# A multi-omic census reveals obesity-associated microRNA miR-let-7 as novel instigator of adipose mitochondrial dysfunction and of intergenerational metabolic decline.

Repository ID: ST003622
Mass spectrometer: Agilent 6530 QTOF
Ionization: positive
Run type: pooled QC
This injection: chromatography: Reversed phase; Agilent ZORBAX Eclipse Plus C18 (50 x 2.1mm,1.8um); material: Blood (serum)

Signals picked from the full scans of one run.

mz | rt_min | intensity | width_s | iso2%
162.076 | 1.54 | 3.8e3 | 4 | -
104.065 | 1.54 | 8.5e2 | 2 | -
419.316 | 1.54 | 7.2e2 | 13 | -
156.066 | 1.55 | 1.8e3 | 8 | -
315.128 | 1.55 | 1.0e3 | 3 | -
144.064 | 1.55 | 1.8e3 | 4 | -
169.045 | 1.55 | 1.5e3 | 8 | -
213.122 | 1.55 | 1.5e3 | 4 | -
161.002 | 1.55 | 1.0e3 | 3 | -
233.978 | 1.55 | 8.7e2 | 5 | -
142.946 | 1.55 | 8.1e2 | 3 | -
202.028 | 1.56 | 1.4e3 | 14 | -
123.058 | 1.56 | 9.5e2 | 2 | -
133.030 | 1.56 | 8.7e2 | 2 | -
103.039 | 1.56 | 1.4e3 | 16 | -
154.971 | 1.56 | 8.3e2 | 4 | -
265.021 | 1.57 | 9.1e2 | 2 | -
170.021 | 1.57 | 8.4e2 | 3 | -
388.110 | 1.58 | 4.2e3 | 3 | -
131.930 | 1.58 | 1.7e3 | 10 | -
155.047 | 1.58 | 1.2e3 | 3 | -
797.193 | 1.58 | 8.3e2 | 3 | -
81.938 | 1.58 | 7.2e2 | 8 | -
204.055 | 1.58 | 7.1e2 | 5 | -
174.033 | 1.58 | 2.2e3 | 8 | -
83.060 | 1.58 | 7.7e2 | 9 | -
348.073 | 1.58 | 7.3e2 | 2 | -
775.210 | 1.59 | 1.6e3 | 3 | -
136.050 | 1.59 | 1.8e3 | 7 | -
402.124 | 1.59 | 1.1e3 | 3 | -
208.154 | 1.60 | 3.9e3 | 3 | -
331.168 | 1.60 | 3.3e3 | 2 | -
661.325 | 1.60 | 1.4e3 | 3 | -
359.069 | 1.60 | 1.0e3 | 1 | -
287.048 | 1.60 | 9.2e2 | 3 | -
325.018 | 1.60 | 1.7e3 | 2 | -
345.003 | 1.60 | 1.6e3 | 3 | -
243.085 | 1.60 | 1.5e3 | 3 | -
206.047 | 1.60 | 1.5e3 | 5 | -
334.974 | 1.60 | 1.4e3 | 3 | -
289.042 | 1.60 | 1.2e3 | 3 | -
116.106 | 1.60 | 1.1e3 | 3 | -
329.030 | 1.60 | 1.1e3 | 4 | -
150.980 | 1.60 | 9.9e2 | 2 | -
327.018 | 1.60 | 7.4e2 | 3 | -
280.091 | 1.60 | 7.3e2 | 2 | -
133.053 | 1.61 | 1.8e3 | 2 | -
162.529 | 1.61 | 1.8e3 | 3 | -
533.109 | 1.61 | 1.0e3 | 2 | -
513.105 | 1.61 | 1.0e3 | 2 | -
306.152 | 1.61 | 1.0e3 | 2 | -
85.028 | 1.61 | 9.5e2 | 5 | -
188.038 | 1.61 | 7.7e2 | 3 | -
325.022 | 1.61 | 1.6e3 | 3 | -
180.100 | 1.61 | 1.6e3 | 3 | -
127.037 | 1.61 | 1.4e3 | 3 | -
198.105 | 1.61 | 1.1e3 | 2 | -
219.041 | 1.61 | 9.1e2 | 2 | -
90.507 | 1.61 | 8.9e2 | 3 | -
190.071 | 1.62 | 4.1e3 | 3 | -
105.055 | 1.62 | 2.8e3 | 2 | -
153.043 | 1.62 | 1.8e3 | 2 | -
172.058 | 1.62 | 1.1e3 | 3 | -
326.121 | 1.63 | 1.6e3 | 4 | -
175.018 | 1.63 | 1.4e3 | 5 | -
366.117 | 1.63 | 9.8e2 | 4 | -
85.031 | 1.63 | 9.2e2 | 3 | -
185.043 | 1.63 | 7.5e2 | 4 | -
126.016 | 1.63 | 1.5e3 | 3 | -
60.045 | 1.63 | 9.8e2 | 6 | -
174.956 | 1.64 | 1.4e3 | 7 | -
194.118 | 1.64 | 8.7e2 | 9 | -
121.140 | 1.64 | 3.2e3 | 62 | -
238.093 | 1.64 | 1.7e3 | 3 | -
314.130 | 1.64 | 1.6e3 | 3 | -
110.011 | 1.64 | 1.2e3 | 14 | -
273.154 | 1.64 | 1.0e3 | 3 | -
383.098 | 1.65 | 1.1e3 | 3 | -
186.075 | 1.65 | 9.9e2 | 9 | -
61.008 | 1.65 | 1.6e3 | 12 | -
378.138 | 1.65 | 9.6e2 | 2 | -
128.070 | 1.65 | 7.1e2 | 11 | -
361.137 | 1.66 | 4.3e3 | 3 | -
130.008 | 1.66 | 2.4e3 | 16 | -
322.128 | 1.66 | 1.9e3 | 3 | -
304.137 | 1.66 | 1.8e3 | 4 | -
144.065 | 1.66 | 1.2e3 | 9 | -
255.996 | 1.66 | 7.7e2 | 2 | -
154.970 | 1.66 | 7.7e2 | 2 | -
456.235 | 1.66 | 7.6e2 | 2 | -
90.976 | 1.66 | 7.5e2 | 7 | -
81.521 | 1.66 | 2.4e3 | 8 | -
118.172 | 1.66 | 7.2e2 | 4 | -
292.120 | 1.67 | 1.3e3 | 3 | -
348.066 | 1.67 | 7.6e2 | 7 | -
146.070 | 1.67 | 7.3e2 | 3 | -
162.074 | 1.68 | 1.1e3 | 2 | -
224.132 | 1.68 | 1.0e3 | 3 | -
213.123 | 1.68 | 9.4e2 | 2 | -
226.046 | 1.69 | 2.6e3 | 4 | -
95.049 | 1.69 | 2.2e3 | 3 | -
192.124 | 1.69 | 1.8e3 | 3 | -
363.155 | 1.69 | 1.8e3 | 2 | -
582.172 | 1.69 | 1.5e3 | 3 | -
271.979 | 1.69 | 1.4e3 | 5 | -
205.063 | 1.69 | 1.4e3 | 2 | -
455.049 | 1.69 | 1.2e3 | 4 | -
515.044 | 1.69 | 9.4e2 | 2 | -
377.114 | 1.69 | 8.4e2 | 3 | -
278.126 | 1.69 | 4.1e3 | 3 | -
107.050 | 1.69 | 3.3e3 | 2 | -
77.039 | 1.69 | 2.7e3 | 3 | -
282.007 | 1.69 | 2.2e3 | 3 | -
598.148 | 1.69 | 2.0e3 | 2 | -
401.101 | 1.69 | 1.6e3 | 2 | -
417.071 | 1.69 | 1.6e3 | 2 | -
224.129 | 1.69 | 1.3e3 | 21 | -
749.259 | 1.69 | 1.3e3 | 1 | -
455.055 | 1.69 | 9.3e2 | 2 | -
366.112 | 1.69 | 7.7e2 | 4 | -
105.045 | 1.69 | 7.5e2 | 5 | -
154.057 | 1.69 | 7.0e2 | 3 | -
233.114 | 1.70 | 2.9e3 | 3 | -
453.052 | 1.70 | 2.7e3 | 3 | -
568.189 | 1.70 | 2.0e3 | 2 | -
205.126 | 1.70 | 1.5e3 | 6 | -
109.069 | 1.70 | 9.0e2 | 2 | -
84.960 | 1.70 | 8.4e2 | 16 | -
117.057 | 1.70 | 8.0e2 | 13 | -
220.036 | 1.70 | 2.4e3 | 3 | -
112.051 | 1.70 | 1.7e3 | 2 | -
175.118 | 1.70 | 1.7e3 | 4 | -
227.059 | 1.70 | 1.1e3 | 4 | -
159.023 | 1.70 | 8.4e2 | 2 | -
104.069 | 1.70 | 7.6e2 | 5 | -
280.092 | 1.71 | 4.1e3 | 3 | -
258.108 | 1.71 | 1.8e3 | 3 | -
186.078 | 1.71 | 9.6e2 | 4 | -
117.054 | 1.71 | 8.2e2 | 5 | -
142.957 | 1.72 | 8.9e2 | 4 | -
353.135 | 1.72 | 2.7e3 | 3 | -
515.107 | 1.72 | 9.7e2 | 2 | -
116.976 | 1.72 | 8.2e2 | 18 | -
365.176 | 1.72 | 8.0e2 | 2 | -
97.969 | 1.73 | 1.8e3 | 17 | -
336.118 | 1.73 | 9.2e2 | 3 | -
89.507 | 1.74 | 3.6e3 | 6 | -
228.085 | 1.74 | 1.7e3 | 3 | -
191.054 | 1.74 | 1.2e3 | 3 | -
213.040 | 1.74 | 9.0e2 | 3 | -
146.073 | 1.74 | 8.6e2 | 5 | -
158.963 | 1.75 | 2.3e3 | 16 | -
151.038 | 1.75 | 1.2e3 | 10 | -
305.098 | 1.75 | 1.0e3 | 2 | -
327.078 | 1.75 | 9.7e2 | 3 | -
206.105 | 1.75 | 8.7e2 | 3 | -
122.965 | 1.75 | 7.6e2 | 7 | -
81.938 | 1.75 | 7.0e2 | 6 | -
153.038 | 1.75 | 7.5e2 | 6 | -
210.113 | 1.75 | 7.2e2 | 2 | -
208.065 | 1.76 | 1.2e3 | 4 | -
265.022 | 1.76 | 8.2e2 | 5 | -
109.076 | 1.76 | 7.8e2 | 3 | -
154.969 | 1.76 | 7.5e2 | 5 | -
183.985 | 1.76 | 7.4e2 | 3 | -
102.014 | 1.76 | 3.2e3 | 15 | -
194.119 | 1.76 | 2.1e3 | 4 | -
174.035 | 1.76 | 1.2e3 | 3 | -
133.928 | 1.76 | 1.1e3 | 5 | -
195.994 | 1.76 | 1.0e3 | 16 | -
130.526 | 1.76 | 9.3e2 | 11 | -
125.986 | 1.77 | 3.5e3 | 16 | -
221.093 | 1.77 | 3.0e3 | 3 | -
179.991 | 1.77 | 1.8e3 | 6 | -
371.605 | 1.77 | 1.1e3 | 2 | -
316.112 | 1.77 | 8.6e2 | 3 | -
124.085 | 1.77 | 8.5e2 | 14 | -
130.083 | 1.77 | 9.5e2 | 7 | -
441.298 | 1.77 | 7.7e2 | 6 | -
204.060 | 1.78 | 9.9e2 | 5 | -
188.090 | 1.79 | 1.7e3 | 2 | -
167.015 | 1.79 | 1.0e3 | 1 | -
90.505 | 1.80 | 1.6e3 | 7 | -
198.003 | 1.81 | 1.8e3 | 2 | -
419.173 | 1.81 | 1.4e3 | 2 | -
324.995 | 1.81 | 8.7e2 | 4 | -
161.000 | 1.81 | 7.2e2 | 6 | -
288.076 | 1.81 | 3.1e3 | 2 | -
304.048 | 1.81 | 2.5e3 | 3 | -
175.120 | 1.81 | 1.8e3 | 2 | -
419.165 | 1.81 | 1.5e3 | 4 | -
182.029 | 1.81 | 1.5e3 | 4 | -
414.094 | 1.81 | 1.3e3 | 4 | -
457.119 | 1.81 | 8.1e2 | 3 | -
243.981 | 1.81 | 7.0e2 | 2 | -
73.029 | 1.82 | 3.0e3 | 4 | -
174.124 | 1.82 | 2.4e3 | 3 | -
176.067 | 1.82 | 2.3e3 | 3 | -
435.144 | 1.82 | 2.1e3 | 2 | -
392.114 | 1.82 | 2.1e3 | 3 | -
289.972 | 1.82 | 1.6e3 | 4 | -
69.071 | 1.82 | 1.2e3 | 3 | -
407.999 | 1.82 | 1.2e3 | 3 | -
406.104 | 1.82 | 1.1e3 | 3 | -
184.983 | 1.82 | 1.0e3 | 7 | -
419.315 | 1.82 | 9.1e2 | 9 | -
219.025 | 1.82 | 8.8e2 | 7 | -
87.177 | 1.82 | 8.6e2 | 2 | -
428.084 | 1.82 | 7.7e2 | 3 | -
141.016 | 1.82 | 4.4e3 | 4 | -
119.035 | 1.82 | 4.3e3 | 3 | -
255.004 | 1.82 | 3.8e3 | 5 | -
393.035 | 1.82 | 2.2e3 | 4 | -
156.982 | 1.82 | 2.1e3 | 6 | -
303.009 | 1.82 | 1.9e3 | 3 | -
55.019 | 1.82 | 1.8e3 | 3 | -
296.991 | 1.82 | 1.2e3 | 2 | -
212.983 | 1.82 | 1.0e3 | 5 | -
215.983 | 1.82 | 1.0e3 | 3 | -
322.107 | 1.83 | 3.3e3 | 2 | -
353.016 | 1.83 | 1.5e3 | 4 | -
103.036 | 1.83 | 1.4e3 | 3 | -
441.085 | 1.83 | 1.2e3 | 4 | -
175.117 | 1.83 | 1.2e3 | 7 | -
337.045 | 1.83 | 1.0e3 | 6 | -
302.049 | 1.84 | 2.1e3 | 3 | -
113.964 | 1.84 | 2.0e3 | 6 | -
211.985 | 1.84 | 1.2e3 | 5 | -
178.971 | 1.84 | 1.2e3 | 4 | -
290.980 | 1.84 | 9.4e2 | 4 | -
144.064 | 1.84 | 8.1e2 | 2 | -
401.027 | 1.84 | 7.0e2 | 3 | -
170.090 | 1.84 | 9.5e2 | 2 | -
133.931 | 1.84 | 7.5e2 | 5 | -
72.937 | 1.85 | 8.1e2 | 5 | -
76.039 | 1.85 | 7.7e2 | 3 | -
120.066 | 1.85 | 7.1e2 | 4 | -
198.007 | 1.85 | 2.5e3 | 5 | -
188.998 | 1.85 | 1.9e3 | 4 | -
42.035 | 1.85 | 1.1e3 | 3 | -
238.984 | 1.85 | 9.7e2 | 3 | -
230.026 | 1.86 | 2.7e3 | 4 | -
144.066 | 1.86 | 9.1e2 | 14 | -
147.080 | 1.86 | 4.1e3 | 2 | -
245.161 | 1.86 | 3.4e3 | 3 | -
142.958 | 1.86 | 1.1e3 | 4 | -
126.020 | 1.86 | 7.9e2 | 4 | -
377.108 | 1.86 | 7.6e2 | 3 | -
111.013 | 1.86 | 7.0e2 | 2 | -
169.059 | 1.87 | 4.1e3 | 3 | -
102.018 | 1.87 | 2.0e3 | 1 | -
129.066 | 1.87 | 1.6e3 | 3 | -
262.129 | 1.87 | 1.4e3 | 3 | -
348.145 | 1.87 | 1.3e3 | 3 | -
179.989 | 1.87 | 9.0e2 | 2 | -
292.121 | 1.87 | 8.0e2 | 2 | -
147.077 | 1.87 | 3.8e3 | 4 | -
295.158 | 1.87 | 3.6e3 | 3 | -
316.137 | 1.87 | 3.2e3 | 4 | -
361.137 | 1.87 | 2.9e3 | 4 | -
90.055 | 1.87 | 2.7e3 | 3 | -
130.008 | 1.87 | 1.9e3 | 4 | -
122.964 | 1.87 | 9.4e2 | 3 | -
110.010 | 1.87 | 8.4e2 | 3 | -
135.000 | 1.87 | 7.0e2 | 2 | -
109.076 | 1.88 | 8.0e2 | 3 | -
130.085 | 1.88 | 7.2e2 | 3 | -
86.060 | 1.88 | 7.2e2 | 2 | -
119.088 | 1.88 | 1.1e3 | 4 | -
176.030 | 1.89 | 1.1e3 | 2 | -
261.029 | 1.90 | 1.6e3 | 3 | -
224.127 | 1.90 | 1.4e3 | 6 | -
147.110 | 1.90 | 1.2e3 | 3 | -
61.037 | 1.90 | 1.2e3 | 5 | -
323.060 | 1.90 | 8.7e2 | 2 | -
61.008 | 1.91 | 2.7e3 | 5 | -
189.012 | 1.91 | 2.1e3 | 3 | -
43.019 | 1.91 | 3.1e3 | 3 | -
263.027 | 1.91 | 1.5e3 | 3 | -
69.034 | 1.91 | 1.5e3 | 3 | -
124.028 | 1.91 | 9.9e2 | 2 | -
147.023 | 1.91 | 9.7e2 | 3 | -
282.028 | 1.91 | 8.8e2 | 3 | -
134.029 | 1.91 | 7.4e2 | 2 | -
367.071 | 1.91 | 7.2e2 | 2 | -
275.048 | 1.92 | 2.4e3 | 2 | -
185.040 | 1.92 | 1.6e3 | 3 | -
269.032 | 1.92 | 1.4e3 | 2 | -
366.063 | 1.92 | 1.4e3 | 2 | -
184.029 | 1.92 | 1.2e3 | 5 | -
174.955 | 1.92 | 1.2e3 | 13 | -
335.117 | 1.92 | 1.1e3 | 2 | -
359.089 | 1.92 | 1.0e3 | 3 | -
139.963 | 1.92 | 7.8e2 | 6 | -
395.061 | 1.92 | 7.8e2 | 2 | -
113.964 | 1.92 | 2.5e3 | 3 | -
147.075 | 1.92 | 1.7e3 | 6 | -
164.991 | 1.92 | 1.1e3 | 4 | -
133.008 | 1.92 | 1.1e3 | 5 | -
419.312 | 1.92 | 1.1e3 | 6 | -
203.971 | 1.92 | 8.2e2 | 4 | -
411.029 | 1.92 | 7.9e2 | 3 | -
172.957 | 1.93 | 3.0e3 | 16 | -
204.981 | 1.93 | 1.4e3 | 4 | -
285.005 | 1.93 | 1.3e3 | 3 | -
237.086 | 1.93 | 1.0e3 | 2 | -
191.053 | 1.93 | 9.6e2 | 2 | -
221.022 | 1.93 | 9.3e2 | 4 | -
105.012 | 1.93 | 7.7e2 | 4 | -
175.019 | 1.93 | 2.4e3 | 4 | -
200.087 | 1.93 | 1.5e3 | 3 | -
183.084 | 1.93 | 8.3e2 | 4 | -
142.954 | 1.93 | 7.8e2 | 5 | -
198.078 | 1.94 | 2.5e3 | 2 | -
175.017 | 1.94 | 2.4e3 | 4 | -
188.049 | 1.94 | 1.6e3 | 5 | -
60.046 | 1.94 | 1.1e3 | 8 | -
224.998 | 1.95 | 7.7e2 | 3 | -
158.079 | 1.95 | 1.5e3 | 2 | -
290.082 | 1.96 | 1.6e3 | 4 | -
361.134 | 1.96 | 8.7e2 | 2 | -
176.066 | 1.97 | 3.8e3 | 5 | -
353.092 | 1.97 | 1.9e3 | 4 | -
175.119 | 1.97 | 1.1e3 | 7 | -
222.112 | 1.97 | 7.2e2 | 3 | -
448.209 | 1.97 | 2.1e3 | 3 | -
418.249 | 1.97 | 2.0e3 | 2 | -
317.117 | 1.97 | 1.7e3 | 4 | -
549.344 | 1.97 | 1.4e3 | 2 | -
363.120 | 1.97 | 1.4e3 | 3 | -
440.231 | 1.97 | 1.3e3 | 3 | -
470.193 | 1.97 | 1.2e3 | 2 | -
342.167 | 1.97 | 8.5e2 | 3 | -
285.178 | 1.97 | 7.0e2 | 2 | -
447.204 | 1.97 | 6.9e2 | 2 | -
232.027 | 1.98 | 2.3e3 | 5 | -
216.054 | 1.98 | 1.7e3 | 5 | -
432.238 | 1.98 | 1.7e3 | 3 | -
301.144 | 1.98 | 1.5e3 | 3 | -
156.045 | 1.98 | 1.4e3 | 3 | -
366.133 | 1.98 | 1.3e3 | 2 | -
317.120 | 1.98 | 1.2e3 | 3 | -
504.258 | 1.98 | 1.5e3 | 3 | -
147.112 | 1.98 | 9.8e2 | 3 | -
349.107 | 1.98 | 9.2e2 | 3 | -
135.107 | 1.98 | 8.0e2 | 3 | -
413.103 | 1.98 | 7.9e2 | 2 | -
329.140 | 1.98 | 7.8e2 | 4 | -
251.063 | 2.00 | 3.2e3 | 2 | -
241.156 | 2.00 | 1.1e3 | 2 | -
267.043 | 2.00 | 9.2e2 | 2 | -
193.097 | 2.01 | 3.4e3 | 4 | -
223.993 | 2.01 | 7.2e2 | 2 | -
251.066 | 2.01 | 3.4e3 | 3 | -
113.035 | 2.01 | 2.7e3 | 3 | -
179.989 | 2.01 | 1.5e3 | 3 | -
117.055 | 2.01 | 1.3e3 | 6 | -
428.079 | 2.02 | 2.5e3 | 3 | -
99.045 | 2.02 | 1.1e3 | 7 | -
207.984 | 2.02 | 7.1e2 | 2 | -
101.023 | 2.02 | 7.0e2 | 7 | -
265.022 | 2.02 | 7.5e2 | 4 | -
316.137 | 2.03 | 4.0e3 | 4 | -
419.316 | 2.03 | 9.1e2 | 12 | -
174.031 | 2.04 | 7.4e2 | 3 | -
224.126 | 2.04 | 7.4e2 | 2 | -
223.070 | 2.04 | 1.7e3 | 4 | -
314.133 | 2.04 | 1.3e3 | 3 | -
441.296 | 2.04 | 7.0e2 | 5 | -
174.123 | 2.05 | 9.6e2 | 4 | -
269.104 | 2.05 | 9.0e2 | 2 | -
151.039 | 2.05 | 9.0e2 | 5 | -
136.055 | 2.06 | 2.2e3 | 5 | -
195.994 | 2.06 | 9.1e2 | 5 | -
186.076 | 2.06 | 1.6e3 | 5 | -
130.967 | 2.06 | 9.5e2 | 14 | -
184.058 | 2.06 | 8.1e2 | 3 | -
110.011 | 2.07 | 9.6e2 | 9 | -
339.152 | 2.07 | 1.6e3 | 4 | -
101.078 | 2.08 | 8.3e2 | 6 | -
274.128 | 2.08 | 1.9e3 | 3 | -
299.059 | 2.08 | 1.2e3 | 2 | -
943.991 | 2.08 | 1.1e3 | 21 | -
216.049 | 2.08 | 1.0e3 | 4 | -
225.000 | 2.08 | 8.0e2 | 6 | -
196.096 | 2.08 | 7.4e2 | 2 | -
72.937 | 2.08 | 7.1e2 | 4 | -
149.018 | 2.09 | 2.9e3 | 3 | -
145.049 | 2.09 | 2.8e3 | 7 | -
313.042 | 2.09 | 2.7e3 | 3 | -
185.040 | 2.09 | 2.1e3 | 4 | -
127.037 | 2.09 | 2.0e3 | 4 | -
329.009 | 2.09 | 1.6e3 | 3 | -
335.026 | 2.09 | 1.4e3 | 2 | -
159.021 | 2.09 | 8.4e2 | 3 | -
445.082 | 2.09 | 7.9e2 | 2 | -
233.059 | 2.09 | 2.6e3 | 2 | -
200.002 | 2.09 | 2.2e3 | 2 | -
59.051 | 2.09 | 1.4e3 | 3 | -
105.054 | 2.09 | 1.4e3 | 3 | -
